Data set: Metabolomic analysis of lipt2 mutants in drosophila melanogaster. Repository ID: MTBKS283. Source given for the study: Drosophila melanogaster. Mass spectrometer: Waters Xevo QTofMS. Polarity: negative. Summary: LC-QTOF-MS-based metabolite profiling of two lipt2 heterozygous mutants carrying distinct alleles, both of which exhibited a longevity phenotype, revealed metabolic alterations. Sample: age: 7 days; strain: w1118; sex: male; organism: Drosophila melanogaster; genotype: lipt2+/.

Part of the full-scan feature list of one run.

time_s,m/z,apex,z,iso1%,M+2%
1013,105.014,3.0e0,-,-,-
1014,156.926,1.3e1,-,-,-
1015,132.869,1.1e1,-,-,-
1015,372.918,7.5e0,-,-,-
1015,196.976,7.1e0,-,-,-
1015,200.927,6.1e0,-,-,-
1015,112.939,1.5e1,-,-,-
1015,382.883,1.3e1,-,-,-
1015,308.952,1.3e1,-,-,-
1015,172.942,1.3e1,-,-,-
1015,114.942,1.1e1,-,-,-
1015,310.954,1.1e1,-,-,-
1015,126.955,1.0e1,-,-,-
1015,412.883,4.7e0,-,-,-
1015,157.934,4.1e0,-,-,-
1016,324.974,1.3e1,-,-,-
1017,176.969,4.7e0,-,-,-
1019,171.951,6.1e0,-,-,-
1020,128.954,1.2e1,-,-,-
1020,89.021,3.9e0,-,-,-
1020,361.926,3.0e0,-,-,-
1022,116.932,1.5e1,-,-,-
1022,119.035,1.2e1,-,-,-
1023,142.975,1.5e1,-,-,-
1023,228.950,9.1e0,-,-,-
1023,134.864,7.1e0,-,-,-
1024,142.018,5.6e0,-,-,-
1024,179.012,4.9e0,-,-,-
1027,218.005,5.1e0,-,-,-
1027,172.940,4.1e0,-,-,-
1029,119.038,9.1e0,-,-,-
1030,184.965,9.1e0,-,-,-
1031,60.014,3.0e0,-,-,-
1032,100.929,3.0e0,-,-,-
1033,158.986,3.5e0,-,-,-
1034,285.002,4.1e0,-,-,-
1037,249.980,1.2e1,-,-,-
1042,60.018,3.0e0,-,-,-
1044,142.974,1.3e1,-,-,-
1046,374.993,2.0e0,-,-,-
1047,223.008,5.1e0,-,-,-
1048,116.924,1.4e1,-,-,-
1050,119.034,1.1e1,-,-,-
1050,284.982,5.1e0,-,-,-
1052,207.006,8.6e0,-,-,-
1053,182.961,7.1e0,-,-,-
1055,188.973,1.2e1,-,-,-
1057,127.998,3.0e0,-,-,-
1062,118.915,3.0e0,-,-,-
1062,244.959,8.1e0,-,-,-
1066,128.960,6.1e0,-,-,-
1068,142.970,1.4e1,-,-,-
1069,188.967,1.2e1,-,-,-
1069,116.930,8.1e0,-,-,-
1070,170.836,1.2e1,-,-,-
1070,142.017,8.1e0,-,-,-
1071,118.970,3.0e0,-,-,-
1072,128.968,6.1e0,-,-,-
1074,244.959,4.1e0,-,-,-
1075,242.960,8.8e0,-,-,-
1075,116.926,5.2e0,-,-,-
1078,188.972,8.1e0,-,-,-
1078,60.015,7.1e0,-,-,-
1080,240.974,1.4e1,-,-,-
1081,242.969,8.0e0,-,-,-
1084,112.983,1.4e1,-,-,-
1087,128.957,6.1e0,-,-,-
1087,192.957,4.1e0,-,-,-
1088,142.021,9.1e0,-,-,-
1090,60.016,6.1e0,-,-,-
1091,91.002,3.0e0,-,-,-
1092,142.017,1.4e1,-,-,-
1092,188.972,1.0e1,-,-,-
1094,240.966,1.3e1,-,-,-
1094,201.020,6.1e0,-,-,-
1096,128.007,2.0e0,-,-,-
1099,114.056,2.0e0,-,-,-
1099,157.995,2.0e0,-,-,-
1100,125.041,3.0e0,-,-,-
1101,142.977,1.2e1,-,-,-
1101,142.019,8.1e0,-,-,-
1101,96.963,3.0e0,-,-,-
1105,218.006,1.0e1,-,-,-
1105,201.022,6.1e0,-,-,-
1108,134.052,3.0e0,-,-,-
1109,188.973,1.1e1,-,-,-
1111,118.970,3.0e0,-,-,-
1116,240.972,1.4e1,-,-,-
1117,116.930,5.2e0,-,-,-
1117,201.027,5.1e0,-,-,-
1119,60.019,4.1e0,-,-,-
1122,244.953,4.1e0,-,-,-
1123,116.929,5.1e0,-,-,-
1123,89.028,2.0e0,-,-,-
1125,60.016,6.1e0,-,-,-
1126,218.004,7.6e0,-,-,-
1127,128.961,7.1e0,-,-,-
1127,78.958,2.0e0,-,-,-
1128,128.007,4.1e0,-,-,-
1131,102.952,5.1e0,-,-,-
